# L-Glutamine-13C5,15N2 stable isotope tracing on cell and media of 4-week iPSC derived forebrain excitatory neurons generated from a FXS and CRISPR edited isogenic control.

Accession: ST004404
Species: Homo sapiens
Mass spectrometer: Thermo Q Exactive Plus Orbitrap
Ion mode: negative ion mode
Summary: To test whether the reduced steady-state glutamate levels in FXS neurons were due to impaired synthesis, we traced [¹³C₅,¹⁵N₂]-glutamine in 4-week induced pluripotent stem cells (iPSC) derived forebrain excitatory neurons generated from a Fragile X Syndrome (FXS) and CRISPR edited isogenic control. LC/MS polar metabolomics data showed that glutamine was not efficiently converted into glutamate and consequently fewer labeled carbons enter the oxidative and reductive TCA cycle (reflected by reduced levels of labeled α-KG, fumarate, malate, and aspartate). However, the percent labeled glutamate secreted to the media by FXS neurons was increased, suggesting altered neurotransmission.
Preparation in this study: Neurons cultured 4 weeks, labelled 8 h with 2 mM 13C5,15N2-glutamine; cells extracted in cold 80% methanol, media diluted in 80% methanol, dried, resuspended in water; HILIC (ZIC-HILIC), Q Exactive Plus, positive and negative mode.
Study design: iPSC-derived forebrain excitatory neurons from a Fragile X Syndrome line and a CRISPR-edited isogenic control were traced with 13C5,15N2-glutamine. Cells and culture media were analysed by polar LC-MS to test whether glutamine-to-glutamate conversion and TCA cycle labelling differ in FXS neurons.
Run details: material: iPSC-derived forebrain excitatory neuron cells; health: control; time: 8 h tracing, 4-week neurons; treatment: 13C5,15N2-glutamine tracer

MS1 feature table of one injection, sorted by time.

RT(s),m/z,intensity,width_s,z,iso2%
550,143.045,7.1e4,16,-,-
550,143.034,7.1e4,10,-,-
552,202.945,5.7e4,12,-,-
553,150.030,3.6e5,16,-,-
553,105.037,9.9e4,10,-,-
553,148.023,8.5e4,9,-,-
553,102.027,7.5e4,9,-,-
553,220.084,6.9e4,4,-,-
553,151.039,6.4e4,61,-,-
553,84.027,6.2e4,10,-,-
553,149.071,5.9e4,17,-,-
555,260.999,4.0e5,10,1,8
555,145.013,3.5e5,10,1,15
555,223.074,8.8e4,12,-,-
555,253.085,8.6e4,18,-,-
555,94.040,8.3e4,20,-,-
555,229.073,6.4e4,4,-,-
555,151.984,6.0e4,9,-,-
556,120.011,1.8e5,13,-,-
556,247.031,1.5e5,11,-,-
558,300.992,7.9e4,10,-,-
558,131.070,5.6e4,49,-,-
559,228.089,2.2e5,3,1,-
559,225.089,2.1e5,4,1,27
559,230.105,1.5e5,3,-,-
559,243.100,1.4e5,4,-,-
559,255.100,1.3e5,3,-,-
559,232.084,1.3e5,3,-,-
559,226.073,1.1e5,3,-,-
559,230.068,1.1e5,3,-,-
559,240.089,1.0e5,4,-,-
559,172.070,1.0e5,16,-,-
559,242.105,1.0e5,3,-,-
559,143.034,1.0e5,25,-,-
559,282.111,9.3e4,3,-,-
559,244.084,8.3e4,3,-,-
559,252.101,7.3e4,4,-,-
559,246.100,7.0e4,3,-,-
559,248.079,6.9e4,4,-,-
559,253.121,6.9e4,3,-,-
559,257.116,6.7e4,17,-,-
559,222.078,6.6e4,3,-,-
559,249.090,6.3e4,4,-,-
559,238.085,6.2e4,3,-,-
559,258.100,6.2e4,4,-,-
559,227.068,6.1e4,4,-,-
559,242.068,6.0e4,4,-,-
559,264.101,5.9e4,3,-,-
559,254.105,5.8e4,4,-,-
559,367.106,3.1e5,6,-,-
559,579.209,9.0e4,6,-,-
564,187.108,4.5e5,13,-,-
564,140.011,1.3e5,17,-,-
564,637.293,1.2e5,9,1,8
564,77.968,6.2e4,15,-,-
564,269.100,5.8e4,13,-,-
564,329.134,4.3e5,13,1,1
564,239.101,6.2e4,12,-,-
565,194.038,1.8e5,23,-,-
565,103.002,1.5e5,19,-,-
565,209.090,1.3e5,15,-,-
565,291.094,1.0e5,15,-,-
566,260.035,9.0e4,12,-,-
566,175.024,7.8e4,22,-,-
566,208.934,6.8e4,22,-,-
569,105.018,1.3e5,20,-,-
569,406.903,7.0e4,42,-,-
569,227.107,6.6e4,17,-,-
571,72.992,7.5e4,62,-,-
571,109.076,7.2e4,49,-,-
571,119.043,5.8e4,12,-,-
572,117.020,1.6e5,14,-,-
572,107.037,1.0e5,10,-,-
572,76.003,8.3e4,13,-,-
572,137.071,8.2e4,39,-,-
572,187.073,7.0e4,16,-,-
572,164.065,6.9e4,9,-,-
572,118.004,6.7e4,9,-,-
572,144.019,6.1e4,9,-,-
572,227.068,6.1e4,7,-,-
572,160.070,5.8e4,12,-,-
572,137.054,5.7e4,9,-,-
574,163.024,2.9e5,12,-,-
574,201.038,2.7e5,12,-,-
574,137.027,2.3e5,10,-,-
574,359.120,2.3e5,8,1,-
574,215.032,2.0e5,13,-,-
574,241.031,1.6e5,10,-,-
574,115.003,1.5e5,16,-,-
574,283.030,1.4e5,9,-,-
574,148.006,1.3e5,12,-,-
574,225.985,1.3e5,10,-,-
574,221.012,1.2e5,10,-,-
574,115.014,1.1e5,13,-,-
574,367.106,1.1e5,9,1,-
574,138.952,1.0e5,14,-,-
574,219.036,1.0e5,12,-,-
574,247.967,8.4e4,13,-,-
574,241.018,8.3e4,9,-,-
574,94.040,8.0e4,16,-,-
574,176.046,8.0e4,9,-,-
574,361.008,7.7e4,14,1,-
574,167.057,7.6e4,10,-,-
574,217.030,7.5e4,14,-,-
574,136.023,6.7e4,10,-,-
575,200.986,1.7e5,12,-,-
577,154.014,6.1e4,7,-,-
578,401.070,4.2e5,10,1,10
578,165.019,1.1e5,45,-,-
578,158.060,8.6e4,95,-,-
578,185.118,7.4e4,55,-,-
578,141.018,6.7e4,16,-,-
578,93.000,5.8e4,22,-,-
578,208.098,5.7e4,6,-,-
579,173.007,3.5e5,16,-,-
579,347.023,3.2e5,19,1,5
579,265.050,2.6e5,18,-,-
579,369.005,1.7e5,17,-,-
579,198.004,1.3e5,13,-,-
579,423.052,1.1e5,11,-,-
581,122.975,7.0e4,33,-,-
584,162.959,2.8e5,65,-,-
584,117.019,2.0e5,7,-,-
584,180.957,1.6e5,64,-,-
584,98.035,1.6e5,24,-,-
584,79.029,1.3e5,10,-,-
584,92.032,1.1e5,30,-,-
584,122.966,1.1e5,70,-,-
584,140.965,1.1e5,29,-,-
584,140.034,6.2e4,26,-,-
585,173.083,3.8e5,45,-,-
585,111.019,3.4e5,48,-,-
585,134.071,2.6e5,46,-,-
585,96.055,2.4e5,46,-,-
585,123.019,2.3e5,14,-,-
585,94.003,1.9e5,12,-,-
585,135.067,1.7e5,13,-,-
585,142.040,1.6e5,46,-,-
585,228.932,1.4e5,21,-,-
585,177.041,1.4e5,32,-,-
585,115.014,1.4e5,13,-,-
585,155.036,1.2e5,13,-,-
585,156.943,1.1e5,64,-,-
585,123.030,1.0e5,10,-,-
585,149.054,1.0e5,39,-,-
585,117.045,1.0e5,27,-,-
585,97.003,1.0e5,13,-,-
585,215.094,1.0e5,30,-,-
585,201.089,1.0e5,14,-,-
585,143.035,9.8e4,7,-,-
585,125.071,9.7e4,43,-,-
585,218.068,9.4e4,14,-,-
585,244.084,9.3e4,13,-,-
585,155.045,9.0e4,81,-,-
585,253.085,8.2e4,12,-,-
585,167.057,8.0e4,27,-,-
585,141.030,7.8e4,30,-,-
585,187.073,7.7e4,9,-,-
585,207.088,7.7e4,32,-,-
585,149.071,7.4e4,35,-,-
585,118.004,7.3e4,13,-,-
585,107.060,7.2e4,10,-,-
585,131.043,7.2e4,12,-,-
585,182.056,6.7e4,6,-,-
585,123.038,6.7e4,13,-,-
585,180.041,6.6e4,9,-,-
585,206.068,6.3e4,12,-,-
585,178.073,6.3e4,7,-,-
585,246.930,6.2e4,22,-,-
586,239.105,1.2e5,15,-,-
587,263.098,3.3e5,16,1,-
587,213.089,2.7e5,45,-,-
587,228.089,2.3e5,14,-,-
587,225.089,2.2e5,14,1,-
587,119.060,2.1e5,43,-,-
587,251.097,1.8e5,13,-,-
587,243.100,1.5e5,9,-,-
587,94.040,1.4e5,12,-,-
587,230.105,1.4e5,13,-,-
587,255.100,1.3e5,12,1,5
587,241.084,1.3e5,13,-,-
587,232.084,1.3e5,13,-,-
587,116.927,1.2e5,78,-,-
587,212.057,1.1e5,12,-,-
587,218.104,1.1e5,13,-,-
587,242.105,9.8e4,16,-,-
587,172.070,9.3e4,13,-,-
587,189.041,8.9e4,13,-,-
587,252.101,8.8e4,13,-,-
587,174.041,8.3e4,12,-,-
587,144.019,8.3e4,6,-,-
587,267.101,8.2e4,12,1,-
587,119.043,8.1e4,16,-,-
587,230.068,7.5e4,15,-,-
587,215.068,7.4e4,13,-,-
587,269.116,7.2e4,13,-,-
587,234.100,6.5e4,9,-,-
587,123.067,6.0e4,9,-,-
587,170.072,5.9e4,12,-,-
587,222.078,5.9e4,14,-,-
587,194.057,5.9e4,9,-,-
587,239.069,5.8e4,26,-,-
587,257.080,5.8e4,12,-,-
587,268.096,5.7e4,10,-,-
587,233.087,5.7e4,16,-,-
587,367.106,2.5e5,3,-,-
587,240.089,1.0e5,31,-,-
588,191.019,1.4e5,16,-,-
588,170.046,1.2e5,13,-,-
588,181.071,9.9e4,126,-,-
588,163.051,7.9e4,25,-,-
588,149.082,7.2e4,13,-,-
588,199.098,6.1e4,9,-,-
590,158.072,1.9e5,27,-,-
590,229.084,1.2e5,18,-,-
590,115.029,1.2e5,27,-,-
590,132.039,1.1e5,13,-,-
590,220.084,9.5e4,24,-,-
590,223.074,9.1e4,32,-,-
590,158.054,8.1e4,13,-,-
590,186.067,7.5e4,13,-,-
590,140.071,6.7e4,49,-,-
590,266.116,6.5e4,17,-,-
590,196.072,6.2e4,9,-,-
590,249.090,5.7e4,26,-,-
591,135.029,1.9e5,17,-,-
591,237.097,7.7e4,10,-,-
592,357.140,3.9e5,11,1,-
592,106.980,1.3e5,39,-,-
592,122.975,1.3e5,16,-,-
592,131.082,9.3e4,23,-,-
592,267.108,7.2e4,13,-,-
592,319.100,6.0e4,11,-,-
594,173.104,2.1e5,16,-,-
594,357.127,8.8e4,11,1,13
594,245.126,2.6e5,14,1,4
594,693.306,9.5e4,10,1,-
595,291.168,1.7e5,11,-,-
595,671.323,1.2e5,10,1,8
595,303.040,5.7e4,11,-,-
596,349.162,1.3e5,10,1,-
597,126.019,9.3e4,49,-,-
597,187.081,7.4e4,11,-,-
597,151.039,6.5e4,7,-,-
597,293.136,2.0e5,14,-,-
598,167.118,2.1e5,11,-,-
598,665.300,1.9e5,11,1,7
598,471.210,1.5e5,11,-,-
598,370.147,1.2e5,14,-,-
598,173.092,6.9e4,9,-,-
598,107.060,5.9e4,7,-,-
598,643.317,2.1e5,10,1,8
598,477.190,1.2e5,10,1,-
600,117.020,2.5e5,6,-,-
600,125.107,1.4e5,13,-,-
600,153.066,8.7e4,43,-,-
600,347.131,7.5e4,14,-,-
601,202.073,4.6e5,27,-,-
601,329.133,4.5e5,14,1,-
601,125.035,4.4e5,30,-,-
601,177.077,4.4e5,26,-,-
601,144.056,4.3e5,45,-,-
601,138.066,4.3e5,32,-,-
601,119.024,4.1e5,12,-,-
601,146.035,4.0e5,24,-,-
601,216.089,3.9e5,14,-,-
601,173.046,3.9e5,30,-,-
601,116.024,3.7e5,10,-,-
601,190.073,3.4e5,14,-,-
601,184.062,3.4e5,32,-,-
601,135.055,3.2e5,45,-,-
601,164.046,3.1e5,30,-,-
601,108.056,3.1e5,45,-,-
601,201.078,3.0e5,10,-,-
601,152.046,2.9e5,24,-,-
601,139.050,2.9e5,32,-,-
601,210.078,2.9e5,10,-,-
601,158.046,2.8e5,10,-,-
601,228.089,2.8e5,7,-,-
601,214.073,2.8e5,26,-,-
601,174.067,2.7e5,12,-,-
601,120.019,2.6e5,24,-,-
601,185.083,2.6e5,40,-,-
601,166.061,2.6e5,29,-,-
601,161.082,2.5e5,14,-,-
601,188.057,2.5e5,14,-,-
601,138.030,2.5e5,30,-,-
601,191.057,2.3e5,46,-,-
601,89.013,2.3e5,26,-,-
601,183.067,2.3e5,17,-,-
601,151.050,2.2e5,30,-,-
601,160.062,2.2e5,10,-,-
601,178.062,2.2e5,30,-,-
601,200.094,2.2e5,40,-,-
601,225.089,2.1e5,10,1,29
601,212.094,2.1e5,30,-,-
601,174.078,2.1e5,10,-,-
601,156.056,2.1e5,26,-,-
601,196.062,2.1e5,30,-,-
601,203.093,2.1e5,43,-,-
601,140.046,2.1e5,24,-,-
601,164.082,2.0e5,45,-,-
601,162.078,2.0e5,26,-,-
601,205.073,1.9e5,24,-,-
601,147.030,1.9e5,10,-,-
601,110.043,1.9e5,46,-,-
601,200.057,1.9e5,30,-,-
601,191.093,1.9e5,30,-,-
601,176.046,1.8e5,10,-,-
601,165.077,1.8e5,39,-,-
601,135.029,1.7e5,17,-,-
601,211.073,1.7e5,29,-,-
601,199.062,1.7e5,10,-,-
601,176.057,1.7e5,10,-,-
601,155.035,1.6e5,9,-,-
601,169.051,1.6e5,12,-,-
601,159.030,1.6e5,24,-,-
601,199.073,1.5e5,24,-,-
601,176.082,1.5e5,14,-,-
601,158.035,1.5e5,16,-,-
601,203.057,1.5e5,30,-,-
601,143.035,1.4e5,16,-,-
601,226.073,1.4e5,10,-,-
601,213.078,1.4e5,48,-,-
601,185.046,1.4e5,10,-,-
601,115.029,1.4e5,9,-,-
601,162.030,1.3e5,10,-,-
601,104.024,1.3e5,11,-,-
601,188.094,1.3e5,10,-,-
601,151.062,1.3e5,45,-,-
601,115.014,1.3e5,7,-,-
601,172.051,1.3e5,11,-,-
601,149.035,1.3e5,29,-,-
601,137.046,1.3e5,24,-,-
601,180.077,1.3e5,10,-,-
601,217.073,1.2e5,37,-,-
601,182.047,1.2e5,14,-,-
601,219.088,1.2e5,10,-,-
601,197.083,1.2e5,10,-,-
601,242.105,1.1e5,7,-,-
601,218.068,1.1e5,14,-,-
601,79.029,1.1e5,10,-,-
601,190.062,1.1e5,32,-,-
601,153.030,9.9e4,42,-,-
601,170.046,9.7e4,9,-,-
601,189.041,9.6e4,13,-,-
601,264.165,9.6e4,10,-,-
601,649.269,9.5e4,16,-,-
601,257.116,9.5e4,7,-,-
601,126.030,9.2e4,26,-,-
601,212.057,9.1e4,7,-,-
601,144.019,9.1e4,9,-,-
601,218.104,9.1e4,7,-,-
601,227.105,9.1e4,13,-,-
601,84.019,9.0e4,14,-,-
601,146.046,8.7e4,7,-,-
601,96.044,8.3e4,17,-,-
601,251.105,8.2e4,7,-,-
601,246.100,8.2e4,10,-,-
601,192.077,8.2e4,27,-,-
601,271.096,8.1e4,7,-,-
601,160.070,8.1e4,7,-,-
601,108.032,8.1e4,48,-,-
601,119.034,8.0e4,46,-,-
601,168.041,8.0e4,23,-,-
601,188.082,7.8e4,7,-,-
601,227.068,7.7e4,9,-,-
601,174.041,7.7e4,14,-,-
601,258.100,7.6e4,7,-,-
601,84.027,7.2e4,29,-,-
601,197.058,7.1e4,7,-,-
601,231.100,7.0e4,6,-,-
601,254.105,6.9e4,14,-,-
601,215.068,6.9e4,7,-,-
601,427.111,6.6e4,14,-,-
601,231.089,6.5e4,12,-,-
601,307.133,6.4e4,13,-,-
601,165.066,6.4e4,23,-,-
601,405.129,6.4e4,14,-,-
601,164.057,6.1e4,7,-,-
601,278.116,6.1e4,7,-,-
601,229.073,5.9e4,12,-,-
601,242.068,5.9e4,13,-,-
601,167.045,5.7e4,13,-,-
601,637.293,2.8e5,10,1,7
601,481.117,1.1e5,12,1,-
602,146.071,3.8e5,46,-,-
602,255.100,1.3e5,10,-,-
602,291.094,1.1e5,17,1,-
602,207.088,9.4e4,13,-,-
602,182.056,8.2e4,14,-,-
602,201.089,8.0e4,10,-,-
602,209.090,7.8e4,17,-,-
602,259.095,6.4e4,7,-,-
603,528.261,5.9e4,14,1,-
604,243.100,1.4e5,10,1,-
604,719.359,6.4e4,6,-,-
605,126.055,2.2e5,32,-,-
606,239.101,1.5e5,17,-,-
607,218.122,6.3e4,16,-,-
